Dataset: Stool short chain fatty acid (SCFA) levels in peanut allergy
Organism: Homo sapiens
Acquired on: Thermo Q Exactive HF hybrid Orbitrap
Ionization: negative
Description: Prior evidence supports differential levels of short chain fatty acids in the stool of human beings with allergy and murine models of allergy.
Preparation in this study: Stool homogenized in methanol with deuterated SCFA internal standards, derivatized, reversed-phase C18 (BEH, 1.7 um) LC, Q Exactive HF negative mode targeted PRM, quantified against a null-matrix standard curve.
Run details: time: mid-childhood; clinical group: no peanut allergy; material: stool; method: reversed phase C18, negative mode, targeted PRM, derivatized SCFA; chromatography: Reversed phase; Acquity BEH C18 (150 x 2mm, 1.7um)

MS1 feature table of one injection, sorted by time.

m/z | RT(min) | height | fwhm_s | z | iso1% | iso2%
336.9902 | 9.37 | 6.3e3 | 2 | - | - | -
345.9017 | 9.37 | 5.4e3 | 2 | - | - | -
314.1690 | 9.37 | 5.0e3 | 4 | - | - | -
188.9069 | 9.37 | 1.0e4 | 12 | - | - | -
339.9086 | 9.37 | 8.6e3 | 11 | - | - | -
386.8625 | 9.37 | 6.2e3 | 11 | - | - | -
279.0851 | 9.37 | 5.9e3 | 8 | - | - | -
273.1709 | 9.38 | 1.3e4 | 3 | - | - | -
196.9213 | 9.38 | 1.0e4 | 12 | - | - | -
309.8566 | 9.38 | 7.6e3 | 11 | - | - | -
327.1913 | 9.38 | 7.2e3 | 3 | - | - | -
165.8936 | 9.38 | 7.0e3 | 10 | - | - | -
392.8698 | 9.38 | 5.9e3 | 4 | - | - | -
337.8891 | 9.38 | 5.9e3 | 8 | - | - | -
181.9370 | 9.38 | 5.8e3 | 8 | - | - | -
160.9346 | 9.38 | 1.4e4 | 12 | - | - | -
187.8729 | 9.38 | 6.5e3 | 9 | - | - | -
294.8852 | 9.38 | 5.9e3 | 10 | - | - | -
222.9108 | 9.38 | 5.8e3 | 8 | - | - | -
174.9964 | 9.39 | 1.3e4 | 11 | - | - | -
225.9154 | 9.39 | 6.2e3 | 9 | - | - | -
215.9298 | 9.39 | 1.9e4 | 3 | - | - | -
370.8868 | 9.39 | 1.2e4 | 11 | - | - | -
152.0343 | 9.39 | 8.9e3 | 11 | - | - | -
218.9340 | 9.39 | 5.7e3 | 9 | - | - | -
277.9065 | 9.39 | 5.5e3 | 2 | - | - | -
157.0861 | 9.39 | 5.1e3 | 5 | - | - | -
352.8538 | 9.40 | 2.4e4 | 12 | - | - | -
217.9278 | 9.40 | 1.6e4 | 3 | - | - | -
271.1553 | 9.40 | 1.2e4 | 3 | - | - | -
344.1256 | 9.40 | 5.2e3 | 4 | - | - | -
265.8510 | 9.41 | 1.4e4 | 12 | - | - | -
169.8328 | 9.41 | 1.4e4 | 10 | - | - | -
420.8415 | 9.41 | 1.2e4 | 12 | - | - | -
307.8905 | 9.41 | 1.0e4 | 12 | - | - | -
257.8192 | 9.41 | 1.0e4 | 10 | - | - | -
267.8481 | 9.41 | 9.1e3 | 10 | - | - | -
240.9108 | 9.41 | 5.0e3 | 3 | - | - | -
361.8725 | 9.41 | 2.0e4 | 12 | - | - | -
167.8359 | 9.41 | 1.7e4 | 10 | - | - | -
209.8334 | 9.41 | 1.1e4 | 10 | - | - | -
429.8598 | 9.41 | 1.0e4 | 11 | - | - | -
182.9209 | 9.41 | 7.2e3 | 11 | - | - | -
255.1238 | 9.41 | 5.5e3 | 7 | - | - | -
236.8872 | 9.41 | 5.2e3 | 3 | - | - | -
321.1571 | 9.42 | 1.1e4 | 3 | - | - | -
282.9498 | 9.42 | 7.3e3 | 10 | - | - | -
290.8735 | 9.42 | 7.3e3 | 10 | - | - | -
180.9292 | 9.42 | 7.3e3 | 5 | - | - | -
288.9005 | 9.42 | 5.9e3 | 10 | - | - | -
356.8309 | 9.42 | 5.2e3 | 4 | - | - | -
169.0498 | 9.42 | 5.2e3 | 2 | - | - | -
160.8918 | 9.42 | 5.1e3 | 2 | - | - | -
349.9376 | 9.42 | 2.5e4 | 13 | - | - | -
163.8965 | 9.42 | 1.8e4 | 11 | - | - | -
265.9107 | 9.42 | 1.4e4 | 11 | - | - | -
369.9058 | 9.42 | 6.9e3 | 10 | - | - | -
402.1865 | 9.42 | 5.1e3 | 1 | - | - | -
343.9062 | 9.42 | 1.5e4 | 12 | - | - | -
174.9141 | 9.42 | 1.2e4 | 5 | - | - | -
291.8838 | 9.42 | 9.8e3 | 11 | - | - | -
235.8612 | 9.42 | 8.5e3 | 5 | - | - | -
233.9466 | 9.42 | 8.0e3 | 10 | - | - | -
162.8926 | 9.42 | 7.5e3 | 11 | - | - | -
425.1620 | 9.43 | 1.9e4 | 4 | 1 | 24 | -
293.8850 | 9.43 | 1.4e4 | 11 | - | - | -
323.1688 | 9.43 | 6.8e3 | 8 | - | - | -
461.0381 | 9.43 | 5.0e3 | 2 | - | - | -
464.9551 | 9.43 | 8.9e3 | 2 | - | - | -
261.8924 | 9.43 | 8.1e3 | 10 | - | - | -
449.0158 | 9.43 | 7.6e3 | 3 | - | - | -
435.0441 | 9.43 | 7.5e3 | 2 | - | - | -
466.9525 | 9.43 | 6.3e3 | 1 | - | - | -
477.0109 | 9.43 | 5.9e3 | 2 | - | - | -
432.8655 | 9.43 | 5.4e3 | 5 | - | - | -
165.0549 | 9.43 | 5.4e3 | 3 | - | - | -
382.8616 | 9.43 | 5.1e3 | 7 | - | - | -
427.9705 | 9.43 | 5.1e3 | 2 | - | - | -
445.0729 | 9.44 | 2.7e4 | 2 | - | - | -
332.0771 | 9.44 | 1.6e4 | 3 | - | - | -
399.9200 | 9.44 | 8.1e3 | 11 | - | - | -
428.9785 | 9.44 | 7.4e3 | 2 | - | - | -
387.8758 | 9.44 | 5.1e3 | 6 | - | - | -
253.9035 | 9.44 | 5.1e3 | 8 | - | - | -
312.1359 | 9.44 | 1.4e4 | 9 | - | - | -
182.8993 | 9.44 | 1.2e4 | 12 | - | - | -
467.0547 | 9.44 | 6.5e3 | 2 | - | - | -
476.0024 | 9.44 | 5.6e3 | 2 | - | - | -
371.1901 | 9.44 | 5.2e3 | 2 | - | - | -
261.8510 | 9.45 | 2.0e4 | 12 | - | - | -
325.8622 | 9.45 | 8.1e3 | 11 | - | - | -
264.9094 | 9.45 | 5.6e3 | 4 | - | - | -
389.0387 | 9.45 | 5.1e3 | 2 | - | - | -
184.8949 | 9.45 | 5.0e3 | 4 | - | - | -
294.9852 | 9.45 | 7.0e3 | 11 | - | - | -
170.8325 | 9.45 | 5.6e3 | 7 | - | - | -
285.1709 | 9.45 | 5.3e3 | 3 | - | - | -
305.9178 | 9.46 | 7.1e3 | 11 | - | - | -
388.8915 | 9.46 | 8.0e3 | 11 | - | - | -
266.9240 | 9.47 | 1.9e4 | 13 | - | - | -
437.8487 | 9.47 | 6.9e3 | 5 | - | - | -
358.8611 | 9.47 | 5.7e3 | 2 | - | - | -
310.8623 | 9.47 | 5.5e3 | 6 | - | - | -
247.9235 | 9.47 | 1.2e4 | 11 | - | - | -
199.9208 | 9.47 | 8.7e3 | 11 | - | - | -
268.8685 | 9.47 | 5.4e3 | 8 | - | - | -
267.8869 | 9.47 | 5.1e3 | 3 | - | - | -
337.2024 | 9.47 | 1.1e4 | 4 | - | - | -
274.9604 | 9.47 | 7.0e3 | 11 | - | - | -
411.8939 | 9.47 | 5.3e3 | 7 | - | - | -
336.8561 | 9.47 | 5.0e3 | 3 | - | - | -
217.8652 | 9.48 | 2.0e4 | 12 | - | - | -
267.9088 | 9.48 | 7.9e3 | 10 | - | - | -
165.0549 | 9.48 | 5.4e3 | 2 | - | - | -
300.0991 | 9.48 | 2.2e4 | 3 | - | - | -
383.2078 | 9.48 | 1.5e4 | 4 | - | - | -
490.0968 | 9.48 | 1.3e4 | 2 | - | - | -
439.1411 | 9.48 | 9.0e3 | 4 | - | - | -
345.1711 | 9.48 | 6.5e3 | 3 | - | - | -
182.9879 | 9.48 | 5.2e3 | 2 | - | - | -
459.1275 | 9.49 | 1.1e4 | 4 | - | - | -
463.0781 | 9.49 | 8.9e3 | 3 | - | - | -
237.9243 | 9.49 | 5.8e3 | 10 | - | - | -
355.1223 | 9.50 | 2.5e4 | 4 | - | - | -
415.1377 | 9.50 | 2.3e4 | 3 | - | - | -
495.0889 | 9.50 | 1.1e4 | 3 | - | - | -
235.8623 | 9.50 | 1.0e4 | 3 | - | - | -
328.1671 | 9.50 | 6.8e3 | 3 | - | - | -
199.0970 | 9.50 | 6.6e3 | 11 | - | - | -
237.8974 | 9.50 | 5.6e3 | 10 | - | - | -
302.8992 | 9.51 | 1.8e4 | 13 | - | - | -
327.9741 | 9.51 | 9.7e3 | 11 | - | - | -
394.1753 | 9.51 | 7.1e3 | 9 | - | - | -
325.1481 | 9.51 | 6.9e3 | 11 | - | - | -
436.8773 | 9.51 | 1.6e4 | 12 | - | - | -
229.8741 | 9.51 | 1.1e4 | 9 | - | - | -
407.1877 | 9.51 | 1.0e4 | 11 | - | - | -
464.8787 | 9.51 | 8.1e3 | 5 | - | - | -
218.9820 | 9.52 | 1.3e4 | 12 | - | - | -
253.1445 | 9.52 | 1.3e4 | 7 | - | - | -
405.0604 | 9.52 | 1.2e4 | 1 | - | - | -
235.9917 | 9.52 | 1.1e4 | 2 | - | - | -
196.1161 | 9.52 | 1.1e4 | 2 | - | - | -
254.9167 | 9.53 | 1.9e4 | 2 | - | - | -
172.0971 | 9.53 | 1.3e4 | 2 | - | - | -
365.9848 | 9.54 | 2.8e4 | 5 | - | - | -
425.1619 | 9.54 | 2.8e4 | 5 | - | - | -
303.1161 | 9.54 | 2.6e4 | 6 | - | - | -
278.0935 | 9.54 | 2.5e4 | 4 | - | - | -
277.1787 | 9.54 | 2.5e4 | 2 | - | - | -
155.8732 | 9.54 | 2.2e4 | 5 | - | - | -
326.9040 | 9.54 | 2.0e4 | 5 | - | - | -
200.9326 | 9.54 | 1.9e4 | 4 | - | - | -
355.1707 | 9.54 | 1.8e4 | 4 | - | - | -
226.9274 | 9.55 | 2.5e4 | 7 | - | - | -
225.1434 | 9.55 | 2.5e4 | 5 | - | - | -
277.0143 | 9.55 | 2.4e4 | 5 | - | - | -
348.0406 | 9.55 | 2.3e4 | 4 | - | - | -
300.9320 | 9.55 | 2.1e4 | 9 | - | - | -
321.0473 | 9.55 | 2.0e4 | 5 | - | - | -
150.9819 | 9.55 | 2.0e4 | 11 | - | - | -
208.9339 | 9.55 | 1.9e4 | 17 | - | - | -
317.9513 | 9.55 | 1.7e4 | 6 | - | - | -
409.0358 | 9.56 | 2.7e4 | 5 | - | - | -
450.0376 | 9.56 | 2.6e4 | 5 | - | - | -
327.1391 | 9.56 | 2.5e4 | 4 | - | - | -
362.9411 | 9.56 | 2.4e4 | 5 | - | - | -
379.1200 | 9.56 | 2.3e4 | 5 | - | - | -
442.0041 | 9.56 | 2.1e4 | 5 | - | - | -
333.0157 | 9.57 | 2.5e4 | 4 | - | - | -
489.1938 | 9.57 | 1.6e4 | 4 | - | - | -
277.1843 | 9.58 | 2.6e4 | 50 | - | - | -
172.9363 | 9.58 | 1.9e4 | 4 | - | - | -
174.9139 | 9.58 | 1.3e4 | 8 | - | - | -
213.0149 | 9.59 | 1.6e4 | 5 | - | - | -
151.0391 | 9.59 | 1.4e4 | 20 | - | - | -
332.9949 | 9.60 | 2.1e4 | 2 | - | - | -
334.9927 | 9.60 | 1.6e4 | 2 | - | - | -
232.7637 | 9.60 | 9.6e3 | 5 | - | - | -
427.8587 | 9.60 | 1.2e4 | 2 | - | - | -
294.9151 | 9.60 | 1.0e4 | 17 | - | - | -
185.0425 | 9.60 | 5.0e3 | 2 | - | - | -
190.9466 | 9.61 | 1.1e4 | 24 | - | - | -
342.9477 | 9.61 | 9.5e3 | 57 | - | - | -
292.9871 | 9.61 | 9.3e3 | 33 | - | - | -
297.2453 | 9.61 | 9.1e3 | 5 | - | - | -
159.9810 | 9.61 | 7.5e3 | 21 | - | - | -
216.8534 | 9.61 | 6.3e3 | 2 | - | - | -
199.9358 | 9.61 | 1.4e4 | 13 | - | - | -
266.1307 | 9.61 | 1.4e4 | 2 | - | - | -
214.1072 | 9.61 | 8.9e3 | 14 | - | - | -
403.8786 | 9.61 | 8.0e3 | 33 | - | - | -
337.8891 | 9.61 | 6.9e3 | 8 | - | - | -
218.9340 | 9.61 | 6.5e3 | 21 | - | - | -
411.8939 | 9.61 | 6.4e3 | 20 | - | - | -
181.9369 | 9.61 | 5.5e3 | 1 | - | - | -
174.9966 | 9.62 | 1.4e4 | 3 | - | - | -
314.1515 | 9.62 | 1.0e4 | 5 | - | - | -
292.8706 | 9.62 | 8.1e3 | 5 | - | - | -
323.9004 | 9.62 | 7.0e3 | 4 | - | - | -
444.8914 | 9.62 | 6.3e3 | 39 | - | - | -
236.0408 | 9.62 | 5.1e3 | 1 | - | - | -
249.9049 | 9.62 | 5.0e3 | 1 | - | - | -
248.9186 | 9.62 | 1.4e4 | 41 | - | - | -
257.1031 | 9.62 | 8.0e3 | 22 | - | - | -
313.1117 | 9.62 | 6.4e3 | 2 | - | - | -
230.7662 | 9.62 | 6.9e3 | 4 | - | - | -
180.9229 | 9.62 | 6.9e3 | 6 | - | - | -
229.1079 | 9.63 | 8.6e3 | 77 | - | - | -
308.1565 | 9.63 | 1.0e4 | 7 | - | - | -
385.8801 | 9.63 | 5.3e3 | 3 | - | - | -
355.1222 | 9.64 | 2.1e4 | 7 | - | - | -
165.0549 | 9.64 | 7.2e3 | 4 | - | - | -
295.8819 | 9.64 | 5.6e3 | 7 | - | - | -
215.0921 | 9.64 | 5.5e3 | 4 | - | - | -
235.8615 | 9.64 | 9.8e3 | 6 | - | - | -
327.9741 | 9.64 | 9.7e3 | 45 | - | - | -
200.9858 | 9.64 | 7.5e3 | 78 | - | - | -
242.1760 | 9.64 | 6.9e3 | 12 | - | - | -
425.1620 | 9.64 | 5.2e3 | 3 | - | - | -
323.1501 | 9.65 | 8.2e3 | 4 | - | - | -
180.9292 | 9.65 | 7.2e3 | 6 | - | - | -
179.9020 | 9.65 | 5.1e3 | 4 | - | - | -
227.1286 | 9.65 | 1.1e4 | 6 | - | - | -
199.0970 | 9.65 | 6.9e3 | 23 | - | - | -
316.9061 | 9.65 | 5.7e3 | 5 | - | - | -
488.8289 | 9.65 | 5.7e3 | 5 | - | - | -
174.9141 | 9.65 | 1.3e4 | 6 | - | - | -
268.8686 | 9.65 | 7.4e3 | 30 | - | - | -
309.1322 | 9.65 | 6.5e3 | 4 | - | - | -
411.8550 | 9.65 | 6.1e3 | 2 | - | - | -
228.9939 | 9.65 | 5.8e3 | 3 | - | - | -
169.0498 | 9.65 | 5.4e3 | 4 | - | - | -
468.8970 | 9.66 | 6.1e3 | 10 | - | - | -
171.0192 | 9.66 | 5.0e3 | 3 | - | - | -
207.0506 | 9.66 | 7.3e3 | 4 | - | - | -
254.9209 | 9.66 | 6.6e3 | 4 | - | - | -
287.9057 | 9.66 | 6.4e3 | 14 | - | - | -
222.9108 | 9.66 | 6.4e3 | 2 | - | - | -
395.1302 | 9.66 | 5.7e3 | 4 | - | - | -
168.9482 | 9.66 | 5.2e3 | 4 | - | - | -
256.8462 | 9.66 | 5.1e3 | 4 | - | - | -
345.1556 | 9.67 | 1.2e4 | 6 | - | - | -
197.1542 | 9.67 | 1.1e4 | 7 | - | - | -
248.8998 | 9.67 | 9.2e3 | 10 | - | - | -
288.9535 | 9.67 | 6.4e3 | 53 | - | - | -
365.8891 | 9.67 | 6.1e3 | 3 | - | - | -
269.1396 | 9.67 | 5.6e3 | 6 | - | - | -
297.0616 | 9.67 | 1.2e4 | 6 | - | - | -
383.1433 | 9.67 | 6.2e3 | 5 | - | - | -
278.1877 | 9.67 | 5.3e3 | 3 | - | - | -
171.9799 | 9.68 | 1.1e4 | 4 | - | - | -
267.9088 | 9.69 | 6.4e3 | 21 | - | - | -
257.1395 | 9.69 | 5.6e3 | 14 | - | - | -
294.8854 | 9.70 | 7.4e3 | 21 | - | - | -
153.9323 | 9.70 | 6.2e3 | 8 | - | - | -
215.0921 | 9.70 | 6.1e3 | 5 | - | - | -
430.9286 | 9.70 | 5.8e3 | 28 | - | - | -
369.8611 | 9.70 | 5.1e3 | 5 | - | - | -
171.8310 | 9.71 | 7.5e3 | 14 | - | - | -
239.1284 | 9.71 | 2.1e4 | 4 | - | - | -
297.2444 | 9.71 | 1.3e4 | 4 | - | - | -
168.8355 | 9.71 | 5.9e3 | 14 | - | - | -
356.8309 | 9.71 | 5.0e3 | 6 | - | - | -
198.0788 | 9.72 | 5.5e3 | 14 | - | - | -
356.1153 | 9.72 | 6.2e3 | 3 | - | - | -
423.1463 | 9.72 | 5.7e3 | 5 | - | - | -
322.9045 | 9.72 | 5.6e3 | 10 | - | - | -
183.0268 | 9.72 | 5.4e3 | 12 | - | - | -
181.0862 | 9.73 | 1.2e4 | 12 | - | - | -
309.0996 | 9.73 | 8.3e3 | 3 | - | - | -
325.1661 | 9.73 | 7.7e3 | 5 | - | - | -
310.1566 | 9.73 | 6.0e3 | 10 | - | - | -
282.9536 | 9.73 | 5.5e3 | 13 | - | - | -
201.0763 | 9.73 | 5.5e3 | 8 | - | - | -
190.8878 | 9.73 | 5.2e3 | 9 | - | - | -
476.1094 | 9.73 | 2.0e4 | 3 | - | - | -
381.0882 | 9.73 | 7.4e3 | 2 | - | - | -
166.0137 | 9.73 | 5.8e3 | 26 | - | - | -
243.1237 | 9.73 | 5.3e3 | 10 | - | - | -
235.8612 | 9.74 | 8.8e3 | 5 | - | - | -
180.9291 | 9.74 | 6.9e3 | 6 | - | - | -
315.0737 | 9.74 | 1.6e4 | 3 | - | - | -
297.0614 | 9.74 | 1.3e4 | 5 | - | - | -
174.9140 | 9.74 | 1.2e4 | 5 | - | - | -
478.1063 | 9.74 | 5.7e3 | 2 | - | - | -
244.9853 | 9.74 | 5.7e3 | 11 | - | - | -
336.1567 | 9.74 | 5.5e3 | 2 | - | - | -
331.1916 | 9.75 | 6.2e3 | 2 | - | - | -
356.9242 | 9.76 | 5.4e3 | 7 | - | - | -
411.1464 | 9.77 | 8.8e3 | 4 | - | - | -
181.9369 | 9.77 | 5.1e3 | 5 | - | - | -
275.9062 | 9.78 | 7.5e3 | 19 | - | - | -
264.9094 | 9.78 | 5.3e3 | 26 | - | - | -
253.9035 | 9.78 | 6.1e3 | 12 | - | - | -
204.9563 | 9.78 | 5.8e3 | 2 | - | - | -
237.8974 | 9.78 | 5.4e3 | 12 | - | - | -
371.1899 | 9.79 | 1.2e4 | 11 | - | - | -
397.8260 | 9.79 | 5.1e3 | 4 | - | - | -
224.8827 | 9.79 | 5.1e3 | 4 | - | - | -
379.2341 | 9.79 | 5.1e3 | 3 | - | - | -
192.0409 | 9.79 | 2.8e4 | 3 | - | - | -
299.1600 | 9.79 | 2.4e4 | 12 | - | - | -
399.9201 | 9.80 | 9.0e3 | 57 | - | - | -
387.8760 | 9.80 | 6.9e3 | 3 | - | - | -
411.8551 | 9.80 | 5.5e3 | 9 | - | - | -
169.0498 | 9.80 | 5.3e3 | 1 | - | - | -
463.1390 | 9.80 | 5.1e3 | 9 | - | - | -
163.9405 | 9.80 | 6.5e3 | 9 | - | - | -
337.8891 | 9.80 | 6.0e3 | 5 | - | - | -
285.1709 | 9.80 | 6.8e3 | 5 | - | - | -
182.9879 | 9.80 | 5.5e3 | 6 | - | - | -
450.2250 | 9.81 | 1.7e4 | 3 | 1 | 33 | -
325.1660 | 9.81 | 7.2e3 | 4 | - | - | -
258.0288 | 9.81 | 6.0e3 | 2 | - | - | -
496.2307 | 9.81 | 6.9e3 | 2 | - | - | -
297.1171 | 9.81 | 6.3e3 | 9 | - | - | -
425.1257 | 9.81 | 5.4e3 | 7 | - | - | -
360.1731 | 9.82 | 7.4e3 | 2 | - | - | -
285.0478 | 9.82 | 1.5e4 | 3 | - | - | -
174.9146 | 9.82 | 1.1e4 | 2 | - | - | -
235.8620 | 9.82 | 8.2e3 | 2 | - | - | -
180.9297 | 9.82 | 6.6e3 | 5 | - | - | -
171.8312 | 9.83 | 7.6e3 | 10 | - | - | -
355.1415 | 9.84 | 8.6e3 | 2 | - | - | -
157.0861 | 9.84 | 5.0e3 | 4 | - | - | -
299.1600 | 9.84 | 2.6e4 | 4 | - | - | -
283.1011 | 9.84 | 5.2e3 | 7 | - | - | -
210.9367 | 9.84 | 5.1e3 | 11 | - | - | -
360.8580 | 9.85 | 6.7e3 | 5 | - | - | -
341.1607 | 9.85 | 5.5e3 | 11 | - | - | -
297.0624 | 9.85 | 1.4e4 | 5 | - | - | -
342.1464 | 9.85 | 5.8e3 | 2 | - | - | -
409.1669 | 9.85 | 5.6e3 | 2 | - | - | -
229.9008 | 9.85 | 5.4e3 | 9 | - | - | -
265.0308 | 9.85 | 6.0e3 | 20 | - | - | -
277.9064 | 9.85 | 5.1e3 | 12 | - | - | -
234.9762 | 9.86 | 6.3e3 | 2 | - | - | -
315.1603 | 9.86 | 5.5e3 | 2 | - | - | -
439.2820 | 9.86 | 5.1e3 | 2 | - | - | -
204.9562 | 9.86 | 5.3e3 | 13 | - | - | -
174.9968 | 9.87 | 1.2e4 | 4 | - | - | -
254.1761 | 9.87 | 7.2e3 | 3 | - | - | -
383.2079 | 9.87 | 6.0e3 | 3 | - | - | -
297.2445 | 9.87 | 1.5e4 | 9 | - | - | -
235.9906 | 9.87 | 9.3e3 | 16 | - | - | -
239.1285 | 9.87 | 7.9e3 | 24 | - | - | -
215.0921 | 9.87 | 6.4e3 | 9 | - | - | -
287.9057 | 9.88 | 6.1e3 | 7 | - | - | -
252.8833 | 9.88 | 6.1e3 | 3 | - | - | -
222.9108 | 9.88 | 5.3e3 | 4 | - | - | -
382.8616 | 9.89 | 6.0e3 | 8 | - | - | -
342.8730 | 9.89 | 5.1e3 | 7 | - | - | -
165.0549 | 9.89 | 5.0e3 | 5 | - | - | -
235.8609 | 9.90 | 9.5e3 | 9 | - | - | -
395.1511 | 9.90 | 2.6e4 | 12 | 1 | 24 | -
174.9138 | 9.90 | 1.2e4 | 8 | - | - | -
388.0245 | 9.90 | 9.4e3 | 2 | - | - | -
222.8856 | 9.90 | 8.5e3 | 34 | - | - | -
321.1205 | 9.90 | 6.9e3 | 2 | - | - | -
328.1836 | 9.90 | 5.7e3 | 3 | - | - | -
271.0860 | 9.90 | 2.4e4 | 3 | - | - | -
367.9878 | 9.90 | 1.1e4 | 3 | - | - | -
369.9855 | 9.90 | 1.0e4 | 1 | - | - | -
275.1150 | 9.90 | 8.7e3 | 2 | - | - | -
356.8308 | 9.90 | 7.2e3 | 4 | - | - | -
316.0939 | 9.90 | 6.6e3 | 3 | - | - | -
368.0654 | 9.90 | 5.4e3 | 3 | - | - | -
232.7637 | 9.91 | 7.5e3 | 5 | - | - | -
463.1389 | 9.91 | 7.2e3 | 4 | - | - | -
266.9101 | 9.91 | 6.7e3 | 14 | - | - | -
269.1396 | 9.91 | 6.6e3 | 10 | - | - | -
468.8969 | 9.91 | 6.2e3 | 6 | - | - | -
230.7661 | 9.91 | 6.2e3 | 4 | - | - | -
482.9987 | 9.91 | 5.7e3 | 3 | - | - | -
488.8290 | 9.91 | 5.7e3 | 36 | - | - | -
172.8294 | 9.91 | 5.6e3 | 3 | - | - | -
415.0112 | 9.91 | 5.3e3 | 2 | - | - | -
179.9020 | 9.91 | 5.2e3 | 8 | - | - | -
329.1596 | 9.92 | 1.5e4 | 6 | - | - | -
358.1779 | 9.92 | 5.9e3 | 13 | - | - | -
179.9805 | 9.92 | 5.3e3 | 7 | - | - | -
286.9121 | 9.92 | 5.0e3 | 3 | - | - | -
439.1412 | 9.93 | 9.2e3 | 6 | - | - | -
200.9190 | 9.93 | 6.5e3 | 23 | - | - | -
369.8610 | 9.93 | 5.6e3 | 6 | - | - | -
166.9258 | 9.93 | 5.2e3 | 9 | - | - | -
273.9233 | 9.93 | 5.1e3 | 2 | - | - | -
182.9879 | 9.93 | 5.7e3 | 5 | - | - | -
381.1147 | 9.93 | 5.1e3 | 5 | - | - | -
174.9977 | 9.94 | 8.4e3 | 3 | - | - | -
315.8334 | 9.94 | 5.9e3 | 12 | - | - | -
267.8870 | 9.94 | 5.7e3 | 3 | - | - | -
219.8451 | 9.94 | 5.3e3 | 2 | - | - | -
326.1514 | 9.94 | 5.0e3 | 2 | - | - | -
297.0613 | 9.94 | 1.7e4 | 9 | - | - | -
325.1662 | 9.94 | 1.7e4 | 5 | - | - | -
282.9365 | 9.94 | 7.7e3 | 43 | - | - | -
180.9290 | 9.94 | 7.2e3 | 9 | - | - | -
263.8895 | 9.94 | 6.7e3 | 23 | - | - | -
